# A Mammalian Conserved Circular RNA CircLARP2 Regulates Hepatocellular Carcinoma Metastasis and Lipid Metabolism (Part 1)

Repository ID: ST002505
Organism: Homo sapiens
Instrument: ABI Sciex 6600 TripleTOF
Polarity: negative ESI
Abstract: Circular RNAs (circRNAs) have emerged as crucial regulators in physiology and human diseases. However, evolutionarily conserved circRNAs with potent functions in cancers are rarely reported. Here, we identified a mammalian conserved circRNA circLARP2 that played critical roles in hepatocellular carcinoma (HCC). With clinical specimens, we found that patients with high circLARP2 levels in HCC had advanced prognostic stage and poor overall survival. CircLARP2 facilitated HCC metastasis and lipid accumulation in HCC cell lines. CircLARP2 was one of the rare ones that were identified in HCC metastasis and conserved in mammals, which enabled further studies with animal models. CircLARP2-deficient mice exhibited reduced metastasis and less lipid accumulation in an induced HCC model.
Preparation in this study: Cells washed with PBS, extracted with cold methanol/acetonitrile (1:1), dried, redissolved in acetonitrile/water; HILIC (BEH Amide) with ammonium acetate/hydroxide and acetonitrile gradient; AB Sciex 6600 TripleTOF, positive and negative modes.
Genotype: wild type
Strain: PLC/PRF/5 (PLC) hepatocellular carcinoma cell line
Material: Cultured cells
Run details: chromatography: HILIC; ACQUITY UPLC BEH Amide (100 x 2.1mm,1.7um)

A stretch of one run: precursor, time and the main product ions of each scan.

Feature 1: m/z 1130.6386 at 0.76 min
<peaks>
283.262 : 77
371.057 : 999
372.067 : 153
463.360 : 77
</peaks>

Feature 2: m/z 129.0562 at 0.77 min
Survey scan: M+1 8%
<peaks>
84.941 : 999
</peaks>

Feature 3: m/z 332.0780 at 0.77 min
<peaks>
61.987 : 179
116.073 : 714
129.054 : 357
180.036 : 999
297.135 : 179
297.237 : 536
297.246 : 357
297.271 : 179
</peaks>

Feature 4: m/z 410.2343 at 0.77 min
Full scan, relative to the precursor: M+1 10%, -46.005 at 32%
<peaks>
61.985 : 82
106.980 : 82
116.062 : 82
180.021 : 82
325.191 : 246
375.041 : 82
392.013 : 164
393.001 : 164
410.239 : 999
</peaks>

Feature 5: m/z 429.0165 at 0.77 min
<peaks>
59.011 : 77
61.985 : 153
61.992 : 153
100.932 : 77
129.054 : 153
142.956 : 153
157.004 : 77
180.026 : 77
220.145 : 77
255.233 : 77
263.020 : 77
271.084 : 77
272.082 : 77
277.007 : 77
325.188 : 77
355.153 : 77
371.057 : 999
372.070 : 153
375.035 : 77
378.250 : 77
410.222 : 153
410.245 : 230
411.213 : 77
</peaks>

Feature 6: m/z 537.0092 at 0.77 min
<peaks>
59.015 : 44
142.962 : 458
157.124 : 315
180.036 : 88
353.048 : 88
353.059 : 44
371.054 : 999
372.040 : 44
372.061 : 44
375.024 : 44
393.043 : 44
428.985 : 44
449.345 : 176
493.320 : 88
493.338 : 132
</peaks>

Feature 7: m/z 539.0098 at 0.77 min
<peaks>
142.959 : 119
144.958 : 179
146.967 : 119
157.120 : 60
180.036 : 60
221.149 : 60
293.174 : 625
353.030 : 60
371.057 : 999
372.067 : 119
373.040 : 60
373.057 : 119
428.996 : 60
449.333 : 60
451.346 : 60
482.247 : 60
482.269 : 119
493.326 : 60
</peaks>

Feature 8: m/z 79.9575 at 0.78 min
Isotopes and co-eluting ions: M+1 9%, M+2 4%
<peaks>
79.960 : 999
</peaks>

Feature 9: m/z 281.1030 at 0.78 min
<peaks>
59.012 : 131
61.988 : 393
68.994 : 131
79.959 : 525
80.957 : 131
96.958 : 262
116.074 : 262
129.058 : 999
144.948 : 262
151.023 : 131
196.007 : 131
199.175 : 393
263.239 : 262
269.258 : 262
</peaks>

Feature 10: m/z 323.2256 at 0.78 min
<peaks>
58.035 : 135
59.012 : 135
59.022 : 135
61.985 : 135
96.962 : 271
98.957 : 135
129.050 : 406
142.961 : 271
143.104 : 271
144.953 : 135
157.126 : 271
170.129 : 135
171.012 : 135
197.114 : 135
198.145 : 135
199.163 : 135
227.202 : 135
241.221 : 135
255.224 : 135
261.219 : 271
281.251 : 999
283.260 : 271
305.197 : 271
305.211 : 812
</peaks>

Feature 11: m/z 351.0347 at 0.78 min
<peaks>
59.015 : 46
61.991 : 93
94.980 : 46
96.958 : 46
157.122 : 93
171.129 : 93
171.144 : 139
241.221 : 46
253.208 : 46
255.210 : 92
255.231 : 999
269.209 : 93
269.244 : 46
281.242 : 46
287.061 : 46
305.209 : 46
305.226 : 46
323.175 : 46
351.034 : 880
</peaks>

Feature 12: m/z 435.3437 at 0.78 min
<peaks>
59.009 : 23
61.983 : 23
110.981 : 23
112.983 : 23
124.006 : 23
129.054 : 221
142.956 : 23
152.993 : 23
157.124 : 357
167.008 : 47
167.024 : 47
255.240 : 456
267.228 : 23
351.013 : 23
351.037 : 47
375.016 : 47
375.245 : 47
376.250 : 47
388.255 : 999
389.255 : 47
403.259 : 23
435.350 : 47
</peaks>

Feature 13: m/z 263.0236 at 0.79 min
<peaks>
59.019 : 129
61.989 : 129
68.989 : 129
79.963 : 258
80.971 : 129
121.025 : 129
150.035 : 999
165.058 : 517
183.069 : 129
</peaks>

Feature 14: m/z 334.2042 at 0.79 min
<peaks>
61.988 : 666
79.958 : 666
112.978 : 333
150.023 : 333
150.037 : 999
158.122 : 333
334.202 : 999
</peaks>

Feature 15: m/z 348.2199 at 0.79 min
<peaks>
61.987 : 999
79.955 : 333
116.068 : 333
144.955 : 999
165.050 : 333
180.038 : 666
180.045 : 333
334.205 : 999
</peaks>

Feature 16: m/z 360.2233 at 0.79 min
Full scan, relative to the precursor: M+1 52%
<peaks>
59.015 : 78
79.959 : 39
116.071 : 39
178.015 : 39
180.023 : 78
348.215 : 39
360.223 : 999
</peaks>

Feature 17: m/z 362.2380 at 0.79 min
<peaks>
41.999 : 400
59.010 : 200
61.987 : 200
79.955 : 200
79.960 : 200
116.067 : 200
142.959 : 400
180.038 : 200
255.226 : 200
281.246 : 400
296.244 : 200
298.287 : 200
360.218 : 999
</peaks>

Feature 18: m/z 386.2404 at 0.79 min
<peaks>
59.015 : 153
61.989 : 382
79.959 : 76
80.966 : 76
106.977 : 153
142.951 : 76
308.273 : 76
360.215 : 76
362.229 : 495
369.024 : 76
386.242 : 999
</peaks>

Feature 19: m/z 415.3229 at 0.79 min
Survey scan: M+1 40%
<peaks>
59.015 : 20
61.991 : 20
79.954 : 10
80.961 : 10
93.033 : 10
113.071 : 20
146.962 : 10
156.992 : 10
157.118 : 10
255.233 : 20
277.011 : 10
283.085 : 10
283.272 : 20
362.242 : 20
370.064 : 10
371.214 : 10
386.234 : 49
386.247 : 20
415.318 : 999
</peaks>

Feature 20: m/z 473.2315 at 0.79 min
<peaks>
59.007 : 30
59.015 : 121
61.987 : 61
79.953 : 30
115.076 : 30
121.026 : 30
143.110 : 151
180.032 : 30
195.138 : 30
221.155 : 61
236.091 : 30
236.104 : 121
237.107 : 30
253.232 : 30
281.235 : 30
293.174 : 61
305.251 : 30
371.059 : 61
372.061 : 91
373.043 : 61
373.068 : 61
375.027 : 30
388.249 : 549
389.252 : 30
390.270 : 30
415.281 : 61
415.312 : 999
416.275 : 30
416.312 : 30
416.338 : 30
</peaks>

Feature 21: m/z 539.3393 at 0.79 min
<peaks>
61.988 : 42
144.957 : 84
180.034 : 42
218.167 : 42
221.147 : 42
237.116 : 84
255.235 : 42
277.180 : 42
283.265 : 84
293.174 : 999
294.178 : 42
296.849 : 42
311.290 : 42
353.048 : 42
371.057 : 309
372.056 : 84
372.080 : 42
373.054 : 42
388.235 : 84
388.249 : 125
415.321 : 42
473.282 : 261
474.291 : 42
474.359 : 42
511.095 : 42
</peaks>

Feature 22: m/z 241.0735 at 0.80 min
<peaks>
42.000 : 328
44.997 : 164
59.011 : 328
59.017 : 328
74.991 : 164
79.955 : 328
84.009 : 164
96.958 : 164
144.050 : 164
157.126 : 999
184.004 : 164
198.062 : 492
198.082 : 328
225.028 : 164
241.070 : 164
</peaks>

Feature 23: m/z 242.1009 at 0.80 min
<peaks>
61.990 : 999
80.961 : 55
100.933 : 55
157.124 : 55
158.124 : 55
158.136 : 55
170.061 : 55
181.154 : 55
225.154 : 111
226.036 : 55
</peaks>

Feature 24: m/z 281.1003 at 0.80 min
<peaks>
61.985 : 116
68.996 : 58
79.959 : 116
96.957 : 116
112.984 : 116
116.073 : 58
129.056 : 999
142.959 : 58
144.947 : 58
144.957 : 58
151.039 : 174
157.122 : 116
157.127 : 58
166.086 : 58
171.137 : 116
172.821 : 58
183.058 : 58
199.171 : 58
238.028 : 58
253.221 : 116
</peaks>

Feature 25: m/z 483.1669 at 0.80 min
<peaks>
146.962 : 101
157.117 : 999
227.933 : 101
255.235 : 660
337.197 : 202
337.220 : 101
337.315 : 202
355.211 : 202
403.167 : 101
483.167 : 504
</peaks>

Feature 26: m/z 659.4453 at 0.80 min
<peaks>
157.119 : 250
227.197 : 250
253.203 : 250
253.221 : 999
255.224 : 500
255.240 : 749
281.254 : 250
283.262 : 250
405.232 : 250
423.239 : 500
483.146 : 250
483.183 : 500
483.254 : 250
</peaks>

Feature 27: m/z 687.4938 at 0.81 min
<peaks>
78.962 : 94
168.042 : 94
253.219 : 159
254.230 : 62
255.228 : 403
281.251 : 999
423.224 : 62
423.248 : 156
449.244 : 62
449.262 : 62
659.442 : 62
659.471 : 94
659.492 : 156
685.391 : 94
</peaks>

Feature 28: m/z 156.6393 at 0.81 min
<peaks>
59.014 : 999
79.958 : 306
93.028 : 102
139.114 : 102
</peaks>

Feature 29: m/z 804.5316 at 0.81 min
<peaks>
59.017 : 200
157.119 : 999
223.034 : 300
255.233 : 200
281.244 : 200
480.296 : 100
632.388 : 100
730.492 : 100
730.515 : 495
730.564 : 859
731.537 : 100
731.578 : 200
744.519 : 100
744.546 : 100
804.527 : 200
</peaks>

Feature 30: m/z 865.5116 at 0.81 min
<peaks>
61.988 : 112
119.947 : 223
157.129 : 112
162.940 : 223
255.233 : 223
267.228 : 112
281.244 : 112
283.244 : 112
327.234 : 558
685.461 : 112
722.486 : 112
730.541 : 999
730.572 : 813
731.502 : 112
731.552 : 112
731.578 : 112
744.557 : 112
745.501 : 112
746.518 : 112
754.548 : 112
791.535 : 558
792.527 : 112
792.559 : 112
792.583 : 112
804.479 : 112
804.551 : 223
804.582 : 223
805.464 : 112
805.531 : 112
</peaks>

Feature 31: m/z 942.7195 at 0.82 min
<peaks>
129.054 : 61
142.947 : 30
157.119 : 91
239.041 : 30
281.251 : 122
728.590 : 30
746.514 : 30
768.129 : 30
769.551 : 30
770.491 : 30
770.557 : 999
771.537 : 30
771.560 : 61
771.591 : 61
798.579 : 30
826.617 : 30
874.497 : 30
882.422 : 30
883.616 : 30
900.479 : 30
900.559 : 61
900.597 : 30
900.630 : 61
900.652 : 61
901.487 : 30
901.512 : 30
942.710 : 581
</peaks>

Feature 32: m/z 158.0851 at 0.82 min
<peaks>
61.989 : 54
79.963 : 27
115.043 : 27
116.061 : 27
128.056 : 351
129.059 : 183
130.068 : 999
156.046 : 27
</peaks>

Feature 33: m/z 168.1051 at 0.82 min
<peaks>
45.995 : 500
61.988 : 500
82.953 : 999
128.040 : 250
128.052 : 250
130.067 : 999
132.865 : 749
</peaks>

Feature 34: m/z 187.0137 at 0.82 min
<peaks>
57.959 : 500
61.983 : 500
78.914 : 500
79.955 : 500
97.065 : 500
107.050 : 999
115.019 : 999
116.046 : 500
141.045 : 500
</peaks>

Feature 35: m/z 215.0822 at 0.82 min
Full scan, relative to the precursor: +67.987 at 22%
<peaks>
59.016 : 333
61.990 : 999
85.027 : 333
96.957 : 333
114.936 : 333
116.936 : 333
155.058 : 333
157.119 : 333
169.166 : 333
</peaks>

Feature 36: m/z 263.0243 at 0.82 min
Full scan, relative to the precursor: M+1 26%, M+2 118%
<peaks>
41.999 : 39
61.987 : 79
61.990 : 39
79.956 : 39
121.023 : 39
150.034 : 999
157.119 : 39
165.063 : 79
176.039 : 39
180.029 : 39
</peaks>

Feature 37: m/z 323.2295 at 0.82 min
<peaks>
41.999 : 400
59.011 : 200
61.986 : 200
96.964 : 400
121.030 : 200
129.056 : 599
142.961 : 799
143.109 : 599
150.034 : 400
157.122 : 599
165.058 : 200
170.120 : 400
198.147 : 200
236.202 : 200
241.077 : 400
241.212 : 200
245.002 : 200
261.226 : 200
265.076 : 200
283.258 : 200
287.212 : 200
305.212 : 999
</peaks>

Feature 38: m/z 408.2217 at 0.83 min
<peaks>
78.961 : 82
80.962 : 82
93.036 : 164
110.983 : 164
129.056 : 246
130.057 : 164
142.954 : 82
157.122 : 246
167.011 : 164
195.042 : 82
255.224 : 82
256.240 : 82
273.099 : 164
289.079 : 82
353.017 : 164
353.054 : 999
353.197 : 164
353.337 : 82
354.058 : 164
408.216 : 246
</peaks>

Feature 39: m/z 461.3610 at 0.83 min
<peaks>
61.992 : 666
129.054 : 999
138.024 : 333
157.122 : 666
167.010 : 333
209.112 : 333
236.098 : 333
275.993 : 333
281.101 : 999
281.249 : 999
353.046 : 999
353.072 : 333
353.212 : 333
408.207 : 666
417.274 : 333
443.349 : 666
443.364 : 333
461.354 : 666
</peaks>

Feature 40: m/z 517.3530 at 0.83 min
<peaks>
61.988 : 200
129.056 : 400
157.129 : 999
158.133 : 799
169.095 : 200
281.110 : 200
281.251 : 400
287.128 : 200
287.147 : 400
337.223 : 400
337.230 : 400
337.246 : 799
354.047 : 200
435.338 : 200
461.366 : 400
462.321 : 200
</peaks>
